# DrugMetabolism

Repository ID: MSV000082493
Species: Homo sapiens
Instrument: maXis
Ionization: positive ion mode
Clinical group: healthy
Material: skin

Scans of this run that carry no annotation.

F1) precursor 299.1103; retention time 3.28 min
299.112 999
261.189 64
297.165 63
251.144 59
290.129 57
271.079 52
253.114 50
105.026 46
162.086 46
227.128 46
257.039 45
221.118 44
230.102 44
287.043 42
291.167 42
255.060 41
165.124 40
184.992 40
91.048 38
211.051 38
262.193 38
272.034 37

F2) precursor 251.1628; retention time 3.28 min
251.163 999
135.119 65
220.089 55
193.081 42
245.112 42
122.100 41
233.147 41
242.102 39
124.036 37
131.084 37
217.161 37
239.123 36
249.108 34
137.134 32
196.088 32
249.159 32
219.091 31
234.200 31
123.111 29
174.028 28
189.127 26
235.137 26

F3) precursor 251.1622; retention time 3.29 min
251.162 999
197.119 37
109.061 36
125.097 29
207.126 29
218.060 27
82.031 26
113.058 26
249.118 26
193.092 25
150.049 23
166.083 22
249.098 21
111.080 20
177.085 20
230.083 20
204.091 20
226.015 19
232.073 19
179.001 17
141.078 16
145.097 16

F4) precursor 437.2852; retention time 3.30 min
435.236 999
437.288 945
435.271 716
377.198 71
419.282 66
321.171 54
365.233 48
219.138 47
235.133 43
378.230 42
147.078 41
402.117 41
151.043 39
419.235 39
205.130 38
99.043 35
221.120 34
245.103 34
391.241 34
227.130 32
385.193 32
157.086 31

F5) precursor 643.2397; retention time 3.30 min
417.151 999
191.070 436
181.045 334
167.068 331
205.119 256
387.147 233
418.164 206
337.103 193
235.092 174
641.316 170
251.169 167
335.184 167
225.079 147
623.242 147
640.354 147
233.088 144
249.109 124
381.192 124
509.081 124
293.165 121
403.713 115
641.234 115

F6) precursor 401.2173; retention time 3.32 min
401.222 999
149.058 425
399.314 297
157.084 175
97.097 169
213.115 154
171.100 149
399.257 146
133.966 143
125.095 131
399.191 125
185.085 111
315.196 111
310.693 108
227.129 102
383.216 102
290.138 96
363.219 96
376.997 96
233.106 93
243.158 90
298.170 90

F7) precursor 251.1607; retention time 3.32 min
233.157 999
223.022 529
238.093 514
239.068 514
178.071 485
229.072 485
240.151 470
84.044 441
235.129 426
154.125 411
184.068 411
191.104 397
199.078 397
181.084 382
243.080 367
236.279 338
191.176 323
198.041 308
200.061 308
123.080 294
137.093 264
209.121 250

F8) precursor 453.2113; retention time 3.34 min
451.265 999
453.209 418
335.182 383
393.224 118
336.187 59
209.079 57
450.241 57
377.173 43
417.241 38
207.096 33
231.137 30
434.231 29
227.124 27
209.115 26
183.105 25
253.141 25
287.235 25
335.070 25
291.048 24
348.243 24
419.261 24
225.091 23

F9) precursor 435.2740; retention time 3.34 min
435.271 999
433.218 194
433.248 170
319.153 72
401.214 38
377.198 36
417.242 36
285.187 31
335.181 31
187.110 28
419.225 27
227.122 26
383.211 25
277.147 25
402.214 25
227.139 24
141.087 23
153.090 23
149.056 22
159.116 22
167.034 22
235.093 22

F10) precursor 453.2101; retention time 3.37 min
451.267 999
453.209 432
335.183 135
291.155 85
309.170 77
393.224 67
450.256 55
377.194 48
451.193 43
207.137 33
279.157 30
211.087 25
433.256 25
336.182 24
339.166 24
277.113 23
251.128 23
195.098 22
348.144 22
285.020 20

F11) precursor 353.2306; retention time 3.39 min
353.229 999
351.213 211
335.187 29
333.202 28
207.135 25
308.135 21
123.037 17
141.092 17
205.122 17
234.117 17
247.166 17
351.117 17
155.108 16
274.008 16
311.168 15
336.174 15
81.065 15
174.133 15
195.123 15
213.162 15
334.069 15
125.093 14

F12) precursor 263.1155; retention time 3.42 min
261.110 999
263.115 275
139.070 24

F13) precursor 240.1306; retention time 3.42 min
163.074 999
105.030 244
164.077 107
117.088 102

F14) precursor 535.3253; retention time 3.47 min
535.323 999
533.310 612
125.096 109
262.113 85
419.207 77
417.236 70
517.294 69
461.246 62
421.248 61
155.102 59
173.089 57
309.172 57
379.201 57
402.235 57
109.069 56
161.096 54
201.127 54
265.142 54
279.154 54
143.102 51
189.975 51
365.186 51

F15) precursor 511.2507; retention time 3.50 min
511.255 999
509.272 396
509.310 210
508.299 179
261.110 133
205.121 124
143.103 98
267.116 97
169.125 86
137.055 78
198.089 78
219.139 77
410.212 77
241.115 71
478.192 67
267.156 66
435.255 66
123.070 64
135.076 64
293.131 64
311.150 64
347.141 64

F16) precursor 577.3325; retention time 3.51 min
577.334 999
337.106 495
575.322 314
261.112 172
338.111 154
574.307 124
365.132 123
521.315 115
267.159 107
373.223 106
519.291 71
143.097 66
397.229 59
194.093 56
369.248 56
351.199 55
541.295 49
265.138 47
387.165 44
221.108 43
339.122 43
437.258 43

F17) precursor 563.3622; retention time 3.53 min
563.354 999
561.341 497
561.292 237
560.319 146
338.106 105
125.091 101
337.108 87
225.107 74
191.109 73
561.232 73
463.301 71
233.076 67
457.210 67
403.236 66
491.309 64
399.179 60
544.375 60
193.119 59
209.151 56
267.155 56
319.198 56
545.295 56

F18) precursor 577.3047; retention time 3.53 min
337.105 999
575.319 734
261.105 300
574.310 190
463.269 161
338.108 142
267.170 128
337.158 126
279.161 122
366.127 111
351.213 100
141.093 99
420.216 97
365.130 95
263.159 91
267.147 89
517.271 89
521.299 86
522.298 86
562.343 84
241.125 82
394.224 82

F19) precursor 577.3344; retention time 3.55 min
577.339 999
575.321 494
337.104 396
261.106 237
365.140 175
338.112 84
363.216 74
355.229 69
374.201 69
339.183 67
307.197 65
167.066 64
267.154 64
309.169 64
351.222 64
429.210 63
447.237 62
541.294 62
559.326 62
245.143 56
262.115 55
398.243 53

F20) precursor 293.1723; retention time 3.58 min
293.172 999
235.129 320
123.042 157
277.216 149
291.153 108
283.143 106
165.083 100
284.145 98
99.043 88
151.070 86
163.153 86
93.067 80
99.075 80
257.152 80
291.198 80
283.114 79
166.131 77
247.015 73
123.025 71
223.130 69
237.144 69
121.096 67

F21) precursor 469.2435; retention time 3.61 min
469.241 999
467.263 346
225.100 67
453.213 62
435.270 61
245.123 58
137.129 55
133.093 54
301.096 49
314.206 49
155.069 47
214.103 47
355.209 47
466.247 47
123.040 46
191.074 46
444.178 45
467.179 43
144.112 42
467.128 42
262.148 41
305.170 41

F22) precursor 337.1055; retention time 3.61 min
337.105 999
335.182 119
163.110 14
330.175 12
182.119 12
165.082 12
209.157 12
124.083 11
141.092 11
298.155 11
169.089 10
178.087 10
222.084 10
165.126 10
99.084 9
183.101 9
199.046 9
321.200 9
85.059 9
137.052 9
83.076 8
221.161 8

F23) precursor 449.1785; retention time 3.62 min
449.177 999
447.235 216
429.254 167
447.277 150
245.139 91
241.145 90
227.126 78
411.234 70
133.063 63
259.143 57
209.081 56
333.094 56
351.216 49
211.166 43
249.149 42
431.245 42
235.094 40
193.117 40
242.147 36
233.077 32
349.199 32
189.111 31

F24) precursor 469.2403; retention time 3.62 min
469.236 999
467.265 548
466.252 276
123.037 170
289.137 127
467.229 122
466.286 117
207.136 113
261.114 99
155.108 92
265.148 85
451.295 81
161.100 78
233.188 78
346.124 78
351.203 78
309.340 76
148.087 74
274.105 74
355.186 74
299.121 71
341.224 71

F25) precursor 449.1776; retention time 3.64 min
449.178 999
447.238 377
149.056 154
193.118 90
331.154 78
245.135 72
429.254 71
251.122 69
447.084 65
125.088 60
333.099 60
349.199 60
351.221 60
397.232 57
446.257 55
249.146 54
151.116 53
193.083 53
316.173 53
433.222 53
123.046 51
183.098 50

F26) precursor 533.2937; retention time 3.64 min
531.291 999
261.106 694
171.100 326
189.118 305
530.354 279
249.152 264
245.151 254
334.172 254
435.248 249
277.146 238
337.101 228
279.157 217
495.303 212
271.152 197
321.158 197
201.092 192
471.241 192
498.268 192
97.056 186
387.235 181
421.187 181
377.171 176

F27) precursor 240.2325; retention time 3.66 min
240.231 999
163.074 218
125.096 119
105.031 80
164.080 75
152.056 72
195.102 40
81.066 38
144.121 38
219.021 38
208.103 36
193.087 32
109.097 29
197.088 29
198.096 29
133.082 28
143.105 28
175.138 28
222.158 28
127.106 27
161.098 27
163.027 27

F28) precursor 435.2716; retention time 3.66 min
435.272 999
433.257 271
289.169 25
249.111 18
375.257 18
417.280 17
181.159 16
245.150 16
253.149 16
273.131 16
416.202 16
243.069 16
397.064 15
419.242 15
185.011 14
193.125 14
297.161 14
361.203 14
173.108 14
191.047 14
259.104 14
277.090 14

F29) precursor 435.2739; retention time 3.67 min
435.272 999
433.257 247
319.189 48
195.101 32
245.140 30
327.137 22
399.253 21
419.243 19
419.284 18
357.182 17
267.159 17
383.290 16
181.109 15
215.061 15
349.201 14
289.117 13
325.152 13
207.091 13
221.088 13
247.166 13
146.069 12
193.136 12

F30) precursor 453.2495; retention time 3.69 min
453.246 999
451.267 783
351.211 128
265.138 114
433.256 109
451.204 109
183.099 93
209.114 86
450.252 84
227.136 78
295.157 71
288.105 70
363.226 70
193.090 68
432.285 64
218.126 62
263.985 62
331.166 62
401.280 62
231.053 59
393.223 59
205.156 57
